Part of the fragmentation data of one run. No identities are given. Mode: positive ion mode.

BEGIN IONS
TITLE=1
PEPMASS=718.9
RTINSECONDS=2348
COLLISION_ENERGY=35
406.0 9
550.6 8
697.9 7
704.3 7
705.4 14
706.1 8
707.4 100
708.3 10
709.4 46
710.1 6
END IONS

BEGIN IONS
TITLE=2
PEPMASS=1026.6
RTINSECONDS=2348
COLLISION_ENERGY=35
810.5 61
923.5 48
960.8 56
962.5 42
989.1 45
992.9 52
1001.4 57
1002.4 45
1006.5 100
1008.9 91
END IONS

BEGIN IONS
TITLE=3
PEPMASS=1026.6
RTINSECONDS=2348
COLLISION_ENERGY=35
810.5 43
923.5 36
960.4 49
962.6 27
981.9 30
985.1 35
1001.0 40
1001.8 45
1006.4 59
1008.8 100
END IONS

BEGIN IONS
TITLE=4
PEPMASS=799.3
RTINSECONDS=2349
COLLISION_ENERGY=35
739.1 56
746.1 35
768.8 100
771.3 76
778.6 63
779.3 70
781.3 57
783.4 36
784.9 62
788.4 58
END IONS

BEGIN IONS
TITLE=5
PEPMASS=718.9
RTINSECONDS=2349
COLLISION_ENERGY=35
406.1 12
550.4 9
683.9 10
691.9 6
694.8 11
697.1 13
704.3 17
705.3 17
707.4 100
709.4 73
END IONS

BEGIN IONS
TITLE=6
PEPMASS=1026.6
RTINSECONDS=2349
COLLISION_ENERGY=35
810.5 99
923.8 49
945.6 61
960.5 53
962.5 46
971.2 74
992.4 55
1001.4 93
1006.4 83
1009.1 100
END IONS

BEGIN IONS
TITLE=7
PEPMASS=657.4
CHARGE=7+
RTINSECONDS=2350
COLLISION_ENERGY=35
632.4 15
642.2 61
718.8 39
751.3 16
758.7 43
760.0 19
760.7 15
770.4 100
810.6 20
1951.6 17
END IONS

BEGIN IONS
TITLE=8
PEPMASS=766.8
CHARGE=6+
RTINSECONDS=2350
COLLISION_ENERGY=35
751.3 43
754.9 31
758.3 29
810.5 76
811.6 27
836.5 79
843.2 41
862.2 100
874.9 49
947.8 44
END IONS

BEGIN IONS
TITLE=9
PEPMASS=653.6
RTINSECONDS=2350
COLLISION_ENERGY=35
405.8 40
522.1 27
550.4 62
623.4 45
634.0 54
635.9 66
636.8 76
638.5 79
642.0 31
643.7 100
END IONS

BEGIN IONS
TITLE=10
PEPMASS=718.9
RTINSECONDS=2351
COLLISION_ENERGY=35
405.7 6
406.4 6
550.6 7
692.0 5
694.1 12
698.4 4
702.4 9
705.4 22
707.3 100
709.2 61
END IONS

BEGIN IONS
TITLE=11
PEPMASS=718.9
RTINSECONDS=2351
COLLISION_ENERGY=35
406.0 16
693.0 14
696.2 14
703.5 15
705.4 28
706.7 26
707.4 63
708.1 24
709.3 100
710.2 14
END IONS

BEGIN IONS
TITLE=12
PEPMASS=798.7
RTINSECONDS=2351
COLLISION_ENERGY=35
406.0 97
742.9 48
766.8 91
768.9 99
779.1 58
781.5 100
783.6 83
785.3 67
788.1 100
790.0 52
END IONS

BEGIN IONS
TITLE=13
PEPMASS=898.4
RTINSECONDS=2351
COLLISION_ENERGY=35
810.6 100
811.5 39
843.5 34
861.7 34
864.7 63
865.4 35
881.5 33
883.0 46
884.3 35
887.4 36
END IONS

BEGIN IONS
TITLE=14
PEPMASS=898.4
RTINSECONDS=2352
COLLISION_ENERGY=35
739.3 36
803.2 41
810.1 43
810.7 100
811.6 47
835.1 49
858.7 26
863.1 49
864.7 76
881.2 42
END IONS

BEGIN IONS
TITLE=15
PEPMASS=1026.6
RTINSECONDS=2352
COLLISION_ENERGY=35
810.6 56
923.3 35
960.8 30
982.0 32
994.4 36
1001.3 57
1002.3 35
1006.4 71
1008.7 100
1009.3 57
END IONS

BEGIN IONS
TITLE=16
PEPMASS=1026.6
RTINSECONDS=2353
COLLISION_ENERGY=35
810.6 91
923.5 67
960.9 58
962.3 95
971.4 82
1001.1 74
1001.9 71
1006.5 96
1008.2 61
1009.1 100
END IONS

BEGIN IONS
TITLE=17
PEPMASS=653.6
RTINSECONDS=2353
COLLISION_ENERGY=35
550.4 52
551.4 25
625.9 25
634.0 100
635.7 93
636.7 49
638.4 62
642.0 27
643.7 100
644.7 53
END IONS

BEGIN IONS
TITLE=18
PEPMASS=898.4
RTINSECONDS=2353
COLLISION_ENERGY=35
788.4 26
810.6 100
811.5 49
835.1 39
859.8 37
862.3 48
865.0 32
869.6 31
880.9 54
883.2 42
END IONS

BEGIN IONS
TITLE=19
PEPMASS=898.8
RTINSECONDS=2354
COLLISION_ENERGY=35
810.6 100
811.6 52
830.8 36
864.1 28
865.0 43
869.4 29
878.8 27
881.2 51
883.1 38
887.1 26
END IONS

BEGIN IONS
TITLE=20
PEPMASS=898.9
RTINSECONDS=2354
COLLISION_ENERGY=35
739.3 55
778.6 31
788.7 35
810.5 100
811.6 37
835.2 34
864.4 33
878.8 46
881.0 66
882.9 43
END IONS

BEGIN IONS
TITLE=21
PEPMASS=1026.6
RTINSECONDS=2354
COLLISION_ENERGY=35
810.5 33
923.5 30
960.3 36
962.7 46
971.3 25
1001.7 26
1002.5 23
1006.5 50
1009.0 100
1011.9 28
END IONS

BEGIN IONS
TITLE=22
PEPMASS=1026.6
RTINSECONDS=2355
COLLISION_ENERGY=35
810.5 60
923.8 32
960.6 57
989.6 35
992.8 42
994.2 33
1001.6 54
1002.6 58
1006.5 48
1008.9 100
END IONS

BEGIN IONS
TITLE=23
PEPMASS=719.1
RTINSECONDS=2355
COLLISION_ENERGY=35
405.9 11
692.6 11
694.0 9
698.2 7
704.4 8
705.6 20
706.6 12
707.3 100
708.2 11
709.3 62
END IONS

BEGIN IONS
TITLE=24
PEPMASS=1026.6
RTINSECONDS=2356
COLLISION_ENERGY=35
810.6 48
923.6 34
945.6 28
960.8 41
989.7 35
1001.1 46
1002.2 41
1003.6 31
1006.4 44
1009.0 100
END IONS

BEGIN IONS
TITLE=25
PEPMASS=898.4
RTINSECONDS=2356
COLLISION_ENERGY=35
805.5 40
810.7 77
811.6 43
834.8 46
861.6 46
870.1 40
882.7 100
883.5 48
END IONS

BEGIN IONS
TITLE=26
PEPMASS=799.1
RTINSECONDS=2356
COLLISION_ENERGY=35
406.0 77
713.5 65
745.5 59
763.8 75
765.0 60
769.1 74
783.2 100
785.3 69
786.5 75
788.1 57
END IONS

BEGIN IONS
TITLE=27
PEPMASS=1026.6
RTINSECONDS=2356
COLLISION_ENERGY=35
810.6 39
960.3 30
962.7 33
971.4 32
982.2 31
1001.4 48
1002.3 32
1006.3 45
1006.9 39
1008.7 100
END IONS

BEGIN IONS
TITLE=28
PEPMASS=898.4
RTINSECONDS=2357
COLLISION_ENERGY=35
810.5 100
811.6 44
862.1 27
864.8 46
869.3 38
881.2 57
882.7 48
884.0 25
885.0 29
END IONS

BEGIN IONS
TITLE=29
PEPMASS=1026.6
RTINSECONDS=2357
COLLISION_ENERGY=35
810.5 68
923.7 36
932.4 32
960.4 45
971.3 36
989.5 33
994.5 34
1001.4 68
1006.3 46
1008.9 100
END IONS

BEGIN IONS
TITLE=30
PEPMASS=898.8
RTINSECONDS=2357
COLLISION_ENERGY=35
807.0 25
809.7 35
810.6 100
811.7 38
834.4 31
835.3 40
861.9 32
864.6 57
865.9 23
881.2 25
END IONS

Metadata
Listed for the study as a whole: food metagenome, blank sample
Mass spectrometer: LTQ-FT (Thermo Fisher Scientific)
This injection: organism: food metagenome; food: Cheese (Parmesan)
Project: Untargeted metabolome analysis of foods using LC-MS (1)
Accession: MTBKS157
